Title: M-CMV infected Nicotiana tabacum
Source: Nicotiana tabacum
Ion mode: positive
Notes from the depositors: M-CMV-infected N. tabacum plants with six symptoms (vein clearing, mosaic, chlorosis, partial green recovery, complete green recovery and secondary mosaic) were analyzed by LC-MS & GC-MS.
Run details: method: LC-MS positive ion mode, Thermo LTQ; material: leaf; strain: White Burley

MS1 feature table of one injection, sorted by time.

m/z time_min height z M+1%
347.3 3.24 3.0e4 - -
700.2 3.24 2.8e4 1 29
337.0 3.24 1.4e4 - -
359.3 3.24 1.2e4 - -
319.1 3.24 1.1e4 - -
630.7 3.25 3.7e4 - -
214.1 3.25 3.0e4 - -
248.1 3.25 1.6e4 - -
346.2 3.25 1.5e4 - -
422.1 3.25 1.3e4 - -
399.9 3.25 1.1e4 - -
434.2 3.25 2.0e4 - -
385.5 3.25 1.7e4 - -
386.2 3.25 1.4e4 - -
807.5 3.25 1.2e4 1 51
387.3 3.25 1.1e4 - -
492.1 3.26 5.0e4 1 26
497.4 3.26 2.2e4 1 34
231.1 3.26 2.1e4 - -
423.2 3.26 1.9e4 - -
466.9 3.26 1.5e4 - -
685.7 3.26 1.3e4 - -
293.1 3.26 1.2e4 - -
631.4 3.26 1.1e4 - -
684.4 3.26 1.1e4 - -
654.2 3.26 1.1e4 1 37
189.1 3.27 5.2e4 - -
194.1 3.27 4.0e4 - -
405.4 3.27 1.3e4 - -
352.2 3.27 1.2e4 - -
252.1 3.27 1.1e4 - -
296.2 3.27 5.0e4 1 28
226.2 3.27 4.3e4 - -
295.3 3.27 3.9e4 - -
294.2 3.27 1.3e4 - -
324.2 3.27 1.3e4 - -
269.1 3.27 1.2e4 - -
228.2 3.27 1.2e4 - -
540.2 3.28 2.1e4 - -
221.1 3.28 1.5e4 - -
503.3 3.28 1.3e4 - -
309.1 3.28 1.1e4 - -
283.2 3.28 1.1e4 - -
240.1 3.29 4.5e4 - -
268.1 3.29 3.5e4 - -
257.1 3.29 1.4e4 - -
273.3 3.29 1.3e4 - -
458.8 3.29 6.2e4 - -
519.0 3.29 2.7e4 - -
404.2 3.29 1.8e4 - -
251.1 3.29 1.8e4 - -
292.1 3.29 1.4e4 - -
513.3 3.29 1.2e4 - -
250.2 3.30 2.3e4 - -
458.1 3.30 2.1e4 - -
82.3 3.30 1.6e4 - -
462.4 3.31 2.8e4 - -
463.4 3.31 2.6e4 1 33
487.1 3.31 1.0e4 - -
295.9 3.32 3.1e4 1 33
247.2 3.32 2.5e4 - -
524.6 3.32 1.1e4 - -
380.3 3.32 1.1e4 - -
313.2 3.32 1.1e4 - -
225.1 3.32 4.6e4 - -
379.2 3.32 2.3e4 - -
518.3 3.32 1.8e4 - -
222.1 3.32 1.8e4 - -
523.3 3.32 1.1e4 - -
406.2 3.33 2.3e4 - -
441.8 3.33 1.1e4 - -
407.1 3.33 1.1e4 - -
362.3 3.33 1.1e4 - -
663.2 3.34 2.0e4 1 43
408.3 3.34 1.0e4 - -
302.2 3.34 5.7e4 - -
307.2 3.34 2.4e4 - -
710.5 3.34 2.0e4 1 71
712.5 3.34 1.8e4 - -
282.2 3.35 2.4e4 - -
687.4 3.35 2.3e4 - -
686.2 3.35 2.1e4 - -
760.4 3.35 1.3e4 - -
316.2 3.35 1.2e4 - -
223.2 3.36 2.3e4 - -
315.2 3.36 2.1e4 - -
308.2 3.36 1.1e4 - -
303.5 3.37 5.0e4 - -
132.1 3.37 2.3e4 - -
80.2 3.37 2.0e4 - -
326.2 3.37 1.4e4 - -
855.6 3.37 1.3e4 - -
129.0 3.38 2.2e4 - -
387.1 3.38 1.9e4 - -
560.4 3.38 1.1e4 - -
268.1 3.38 5.7e4 1 25
564.4 3.38 4.2e4 - -
262.1 3.38 2.4e4 - -
273.3 3.38 1.9e4 - -
230.1 3.38 1.5e4 - -
